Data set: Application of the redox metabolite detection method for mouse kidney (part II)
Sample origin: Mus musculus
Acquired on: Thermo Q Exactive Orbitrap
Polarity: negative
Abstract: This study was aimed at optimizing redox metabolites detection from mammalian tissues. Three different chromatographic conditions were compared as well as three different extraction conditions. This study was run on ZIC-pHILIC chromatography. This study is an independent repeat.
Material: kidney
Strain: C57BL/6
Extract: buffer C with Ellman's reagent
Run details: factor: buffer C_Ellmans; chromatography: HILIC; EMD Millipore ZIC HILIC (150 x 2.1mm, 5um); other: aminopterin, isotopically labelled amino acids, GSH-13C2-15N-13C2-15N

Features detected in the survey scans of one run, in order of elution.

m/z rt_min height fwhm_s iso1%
198.918 10.57 2.3e5 20 -
433.943 10.57 2.0e5 11 -
531.919 10.57 2.0e5 9 -
672.941 10.57 1.8e5 9 -
694.924 10.57 1.5e5 11 -
238.977 10.57 1.4e5 9 -
178.884 10.57 1.3e5 13 -
369.082 10.57 1.2e5 10 -
166.023 10.57 9.4e4 33 -
337.126 10.57 8.5e4 6 -
96.960 10.57 8.5e4 11 -
282.967 10.57 7.6e4 6 -
291.012 10.57 7.5e4 11 -
420.022 10.59 1.6e5 12 -
574.963 10.59 1.0e5 11 -
322.045 10.61 7.4e5 14 11
254.913 10.61 7.4e5 17 -
334.880 10.61 7.1e5 13 7
298.024 10.61 6.6e5 21 -
357.000 10.61 5.8e5 12 11
174.947 10.61 5.6e5 22 -
98.974 10.61 3.3e5 20 -
335.966 10.61 3.2e5 12 -
118.952 10.61 3.0e5 24 -
158.925 10.61 2.8e5 11 -
152.927 10.61 2.7e5 20 -
390.901 10.61 2.7e5 10 -
236.903 10.61 2.4e5 13 -
455.925 10.61 2.1e5 14 -
230.991 10.61 2.0e5 13 -
651.881 10.61 1.4e5 9 -
178.940 10.61 1.4e5 13 -
555.866 10.61 1.4e5 11 -
270.986 10.61 1.4e5 10 -
273.002 10.61 1.4e5 13 -
274.981 10.61 1.3e5 11 -
461.045 10.61 1.2e5 10 -
359.015 10.61 1.2e5 12 -
199.000 10.61 1.2e5 65 -
443.035 10.61 1.2e5 12 -
457.888 10.61 1.1e5 10 -
198.017 10.61 1.0e5 15 -
269.091 10.61 1.0e5 21 -
311.169 10.61 1.0e5 10 -
113.061 10.61 9.5e4 30 -
792.901 10.61 9.4e4 9 -
180.952 10.61 9.3e4 15 -
239.993 10.61 8.9e4 9 -
197.895 10.61 8.5e4 9 -
232.902 10.61 8.3e4 7 -
230.126 10.61 8.0e4 11 -
330.870 10.61 7.2e4 13 -
410.037 10.63 4.2e5 12 9
414.846 10.63 4.1e5 11 -
512.823 10.63 3.9e5 10 -
605.992 10.63 7.5e4 11 -
357.970 10.65 4.1e5 22 25
226.039 10.65 3.5e5 20 -
135.019 10.65 3.3e5 15 -
336.062 10.65 2.5e5 10 -
345.058 10.65 2.1e5 17 -
168.007 10.65 2.0e5 11 -
168.991 10.65 1.9e5 13 -
136.962 10.65 1.9e5 15 -
210.017 10.65 1.7e5 11 -
275.022 10.65 1.6e5 7 -
508.014 10.65 1.4e5 11 -
534.804 10.65 1.3e5 11 -
553.903 10.65 1.3e5 11 -
333.027 10.65 1.1e5 12 -
398.886 10.65 9.5e4 8 -
232.893 10.65 9.0e4 11 -
255.913 10.65 8.8e4 7 -
610.802 10.65 7.9e4 8 -
208.029 10.65 7.6e4 17 -
469.981 10.65 7.4e4 13 -
294.928 10.65 7.2e4 11 -
412.883 10.67 7.8e5 16 -
280.013 10.67 3.2e5 15 18
273.073 10.67 1.2e5 11 -
333.059 10.68 8.8e5 13 10
216.928 10.68 8.0e5 24 -
425.038 10.68 5.1e5 9 15
333.121 10.68 3.0e5 13 20
96.966 10.68 2.1e5 15 -
404.061 10.68 1.8e5 9 -
434.865 10.68 1.3e5 18 -
424.041 10.68 1.3e5 8 -
136.950 10.68 1.1e5 20 -
431.098 10.68 8.8e4 9 -
410.955 10.68 8.8e4 9 -
510.860 10.68 8.6e4 11 -
213.186 10.68 7.3e4 11 -
312.977 10.70 3.8e5 9 -
261.038 10.70 3.4e5 13 -
348.026 10.70 2.9e5 8 -
407.028 10.72 6.3e5 16 12
304.992 10.72 2.5e5 15 -
406.032 10.72 1.6e5 14 -
263.944 10.72 1.4e5 15 -
379.033 10.72 1.3e5 18 -
392.016 10.72 8.8e4 13 -
630.821 10.72 8.0e4 9 -
412.870 10.72 7.9e4 20 -
314.064 10.74 1.2e5 14 38
532.842 10.74 1.2e5 14 -
601.139 10.74 1.0e5 13 11
463.062 10.74 9.3e4 31 -
328.937 10.76 4.8e5 18 -
346.948 10.76 3.8e5 19 -
274.141 10.76 2.2e5 14 21
578.960 10.76 1.9e5 29 -
426.914 10.76 1.8e5 13 -
247.130 10.76 1.4e5 9 -
336.887 10.76 1.4e5 12 -
306.083 10.76 1.2e5 12 -
364.959 10.76 1.1e5 7 -
364.065 10.76 1.0e5 11 -
467.045 10.76 9.9e4 9 -
239.060 10.76 9.7e4 7 -
285.019 10.76 9.3e4 17 -
381.215 10.76 7.2e4 11 -
386.097 10.78 7.6e4 13 -
135.024 10.79 5.2e5 11 -
217.119 10.79 4.8e5 11 -
221.060 10.79 3.1e5 12 -
438.982 10.79 9.0e4 15 -
113.024 10.79 8.0e4 13 -
279.086 10.79 7.9e4 11 -
346.126 10.79 7.9e4 6 -
331.162 10.79 7.6e4 13 -
429.034 10.79 7.3e4 11 -
492.148 10.79 7.1e4 12 -
277.033 10.83 9.1e5 18 -
326.974 10.83 7.9e5 18 -
503.162 10.83 3.0e5 15 -
387.011 10.83 1.8e5 14 -
559.179 10.83 1.7e5 13 41
390.955 10.83 1.5e5 12 -
205.160 10.83 1.2e5 11 -
446.932 10.83 1.0e5 18 -
306.113 10.83 9.0e4 14 -
267.015 10.83 8.7e4 6 -
335.073 10.83 8.0e4 9 -
422.984 10.83 7.9e4 13 -
412.957 10.83 7.2e4 6 -
288.976 10.83 7.1e4 17 -
361.009 10.85 3.2e5 15 16
416.040 10.85 2.4e5 15 -
228.996 10.86 8.5e5 19 9
91.022 10.86 8.0e5 41 -
456.993 10.86 3.0e5 15 19
135.037 10.86 2.9e5 13 -
497.055 10.86 2.5e5 11 18
303.131 10.86 2.4e5 11 5
72.993 10.86 2.3e5 24 -
535.037 10.86 1.9e5 14 -
125.024 10.86 1.7e5 24 -
317.183 10.86 1.5e5 12 -
141.019 10.86 1.3e5 13 -
424.950 10.86 1.2e5 18 -
136.962 10.86 1.2e5 58 -
263.976 10.86 1.1e5 14 -
245.125 10.86 1.1e5 13 -
424.937 10.86 8.1e4 11 -
225.062 10.86 7.3e4 6 -
342.939 10.86 7.0e4 19 -
157.012 10.90 2.8e5 22 -
348.956 10.90 2.0e5 19 -
459.001 10.90 1.6e5 9 -
362.084 10.90 1.1e5 27 -
359.120 10.90 1.1e5 15 -
116.080 10.90 9.5e4 9 -
417.041 10.90 8.0e4 11 -
504.165 10.90 7.8e4 15 -
74.992 10.90 7.3e4 9 -
161.046 10.94 8.4e5 22 -
395.064 10.94 8.3e5 14 11
365.084 10.94 7.4e5 19 13
135.035 10.94 5.6e5 24 -
505.989 10.94 5.4e5 14 20
263.475 10.94 4.8e5 11 -
437.019 10.94 4.2e5 13 18
368.009 10.94 3.7e5 14 24
299.015 10.94 3.5e5 22 -
201.038 10.94 3.3e5 19 -
527.957 10.94 3.2e5 14 33
224.033 10.94 2.8e5 15 -
319.044 10.94 2.0e5 14 -
298.060 10.94 1.7e5 12 -
289.141 10.94 1.5e5 13 -
235.014 10.94 1.3e5 15 -
283.030 10.94 1.0e5 10 -
273.146 10.94 9.4e4 6 -
263.038 10.94 9.1e4 17 -
309.992 10.94 8.6e4 14 -
278.036 10.94 8.5e4 6 -
212.033 10.94 8.3e4 15 -
223.028 10.94 8.3e4 6 -
350.041 10.94 8.0e4 6 -
227.071 10.94 7.4e4 22 -
653.077 10.94 7.4e4 6 -
314.980 10.94 7.3e4 6 -
560.141 10.96 3.1e5 13 23
310.988 10.96 2.7e5 27 3
652.049 10.96 2.2e5 13 -
394.068 10.96 2.2e5 14 -
313.081 10.96 1.6e5 12 -
282.020 10.97 7.6e5 14 20
87.045 10.97 2.9e5 245 -
279.566 10.97 2.3e5 10 26
89.006 10.97 1.9e5 13 -
351.038 10.97 1.9e5 24 8
391.033 10.97 1.4e5 36 28
332.063 10.97 1.3e5 20 -
685.010 10.97 1.2e5 12 12
253.086 10.97 1.1e5 7 -
113.024 10.97 1.1e5 35 -
239.004 10.97 9.2e4 27 -
576.031 10.97 7.8e4 13 -
409.100 10.97 7.2e4 15 -
363.068 10.99 2.7e5 25 21
402.995 10.99 2.3e5 14 13
313.044 10.99 9.1e4 16 -
366.108 11.01 3.8e5 10 4
306.940 11.01 2.8e5 29 -
372.003 11.01 2.0e5 18 24
587.031 11.01 1.5e5 8 24
143.071 11.01 1.5e5 59 -
482.102 11.01 9.1e4 15 -
398.132 11.01 9.1e4 6 -
317.147 11.04 4.5e5 14 -
353.009 11.04 4.3e5 19 19
325.520 11.04 2.8e5 14 38
230.997 11.04 2.1e5 14 -
251.104 11.04 1.2e5 12 -
207.114 11.04 1.2e5 13 -
250.145 11.04 9.4e4 34 -
459.906 11.04 9.4e4 43 -
254.989 11.08 1.0e5 18 -
169.087 11.08 9.7e4 41 -
274.104 11.08 8.5e4 17 -
592.055 11.08 7.3e4 11 -
460.028 11.12 2.8e5 14 -
310.114 11.12 2.6e5 28 17
96.977 11.12 2.4e5 61 -
570.074 11.12 1.6e5 14 24
482.010 11.12 1.5e5 14 -
164.056 11.12 1.0e5 17 -
403.148 11.12 9.7e4 12 -
180.067 11.12 9.1e4 13 -
454.076 11.14 4.0e5 14 19
180.522 11.15 9.5e5 15 11
177.546 11.15 4.2e5 13 20
536.069 11.15 1.7e5 13 20
481.168 11.15 1.1e5 10 10
725.112 11.15 8.3e4 11 -
307.151 11.15 8.1e4 28 -
719.161 11.15 7.5e4 11 -
136.950 11.15 7.2e4 35 -
384.033 11.17 3.6e5 13 -
378.081 11.17 2.3e5 13 -
289.115 11.19 2.7e5 12 11
459.199 11.19 1.7e5 12 15
332.110 11.19 1.5e5 14 -
197.995 11.19 1.2e5 35 -
362.075 11.19 7.3e4 9 -
262.963 11.19 7.2e4 12 -
465.151 11.21 2.0e5 13 -
88.988 11.22 7.9e5 41 -
118.999 11.22 5.9e5 9 -
310.008 11.22 1.8e5 12 33
620.023 11.22 1.4e5 12 -
282.084 11.22 1.3e5 13 -
118.041 11.22 7.5e4 67 -
382.965 11.22 7.2e4 26 -
241.012 11.24 1.2e5 13 -
298.046 11.26 1.0e5 24 -
840.051 11.26 7.4e4 11 -
127.004 11.26 7.1e4 61 -
152.989 11.30 6.1e5 52 -
206.031 11.30 1.2e5 24 -
206.968 11.30 8.0e4 22 -
350.103 11.30 7.6e4 7 -
91.022 11.33 7.4e5 26 -
425.081 11.33 5.7e5 13 13
203.104 11.33 3.7e5 13 -
149.009 11.33 2.2e5 15 -
367.052 11.33 1.7e5 23 -
161.009 11.33 9.4e4 65 -
349.054 11.33 8.5e4 16 -
183.103 11.33 7.3e4 52 -
199.969 11.33 7.3e4 17 -
481.001 11.33 7.1e4 13 -
318.095 11.35 2.4e5 15 15
299.065 11.35 1.3e5 14 4
344.160 11.37 3.6e5 13 -
137.041 11.37 3.2e5 13 -
297.070 11.37 2.1e5 10 -
373.066 11.37 1.3e5 12 -
378.189 11.37 1.1e5 11 -
517.155 11.37 1.0e5 9 8
135.045 11.37 8.6e4 39 -
289.068 11.37 8.6e4 9 -
371.539 11.40 1.8e5 13 25
225.985 11.40 1.0e5 13 -
115.046 11.40 8.7e4 13 -
505.109 11.40 8.1e4 12 -
224.083 11.40 8.0e4 41 -
394.965 11.44 5.1e5 4 12
339.037 11.44 3.7e5 17 -
483.127 11.44 2.6e5 14 14
361.019 11.44 2.2e5 18 5
197.977 11.44 1.8e5 11 -
197.996 11.44 1.6e5 33 -
304.079 11.44 1.3e5 11 -
380.048 11.44 1.2e5 17 -
311.169 11.44 1.1e5 4 -
265.148 11.44 1.1e5 5 -
242.057 11.44 1.0e5 17 -
325.185 11.44 1.0e5 4 -
143.108 11.48 9.5e5 9 -
263.041 11.48 7.7e5 17 9
84.009 11.48 6.5e5 91 -
205.035 11.48 3.2e5 30 -
403.113 11.48 1.8e5 13 -
285.023 11.48 1.7e5 16 -
261.073 11.48 1.7e5 12 -
632.100 11.48 1.4e5 15 40
102.056 11.48 9.9e4 22 -
665.071 11.48 9.6e4 18 30
383.001 11.48 8.5e4 15 -
433.104 11.48 7.9e4 11 10
309.088 11.51 7.5e5 13 11
145.014 11.51 2.2e5 76 -
278.015 11.53 2.6e5 17 -
332.031 11.53 1.1e5 15 22
209.030 11.55 9.7e5 41 8
265.020 11.55 5.6e5 21 -
78.959 11.55 4.3e5 17 -
281.015 11.55 3.3e5 22 11
290.099 11.55 3.1e5 12 10
296.026 11.55 2.2e5 19 -
221.030 11.55 1.8e5 15 -
362.084 11.55 1.3e5 16 -
188.020 11.55 1.2e5 24 -
353.005 11.58 2.4e5 13 10
189.088 11.58 2.3e5 15 -
262.953 11.58 1.6e5 22 -
175.999 11.58 9.3e4 11 -
353.037 11.62 2.2e5 14 10
260.125 11.62 1.1e5 16 -
169.087 11.62 9.1e4 20 -
331.055 11.62 9.0e4 14 -
155.108 11.62 8.4e4 63 -
230.929 11.62 7.2e4 16 -
375.019 11.62 7.1e4 12 -
166.975 11.66 8.5e5 15 5
312.943 11.66 7.0e4 8 -
110.970 11.69 7.0e5 17 -
220.940 11.69 5.2e5 11 -
287.953 11.69 5.1e5 16 -
270.939 11.69 4.9e5 15 -
90.971 11.69 4.6e5 39 -
89.991 11.69 4.0e5 17 -
186.965 11.69 3.8e5 17 -
364.053 11.69 2.9e5 19 -
208.947 11.69 2.3e5 17 -
150.963 11.69 1.9e5 15 -
90.992 11.69 1.6e5 17 -
128.968 11.69 1.6e5 15 -
228.921 11.69 1.5e5 21 -
321.131 11.69 1.4e5 19 -
144.946 11.69 1.4e5 17 -
290.947 11.69 1.4e5 15 -
269.943 11.69 1.3e5 17 -
211.972 11.69 7.5e4 17 -
184.938 11.69 7.5e4 20 -
290.986 11.69 7.2e4 15 -
348.917 11.71 1.1e5 16 22
204.999 11.73 4.7e5 22 6
209.976 11.73 3.3e5 20 -
366.927 11.73 2.8e5 13 15
289.949 11.73 2.0e5 16 23
132.995 11.73 1.4e5 20 -
582.980 11.73 1.4e5 16 38
88.991 11.73 1.1e5 11 -
365.931 11.73 8.1e4 11 -
172.970 11.73 8.0e4 37 -
216.934 11.73 7.3e4 20 -
314.946 11.73 7.2e4 13 -
298.917 11.73 7.1e4 10 -
208.937 11.77 2.5e5 11 -
588.076 11.77 2.4e5 13 21
320.063 11.77 2.0e5 19 -
263.005 11.77 7.6e4 4 -
293.534 11.77 7.5e4 19 -
328.896 11.77 7.2e4 8 -
351.057 11.79 2.1e5 15 17
106.996 11.80 9.1e5 48 -
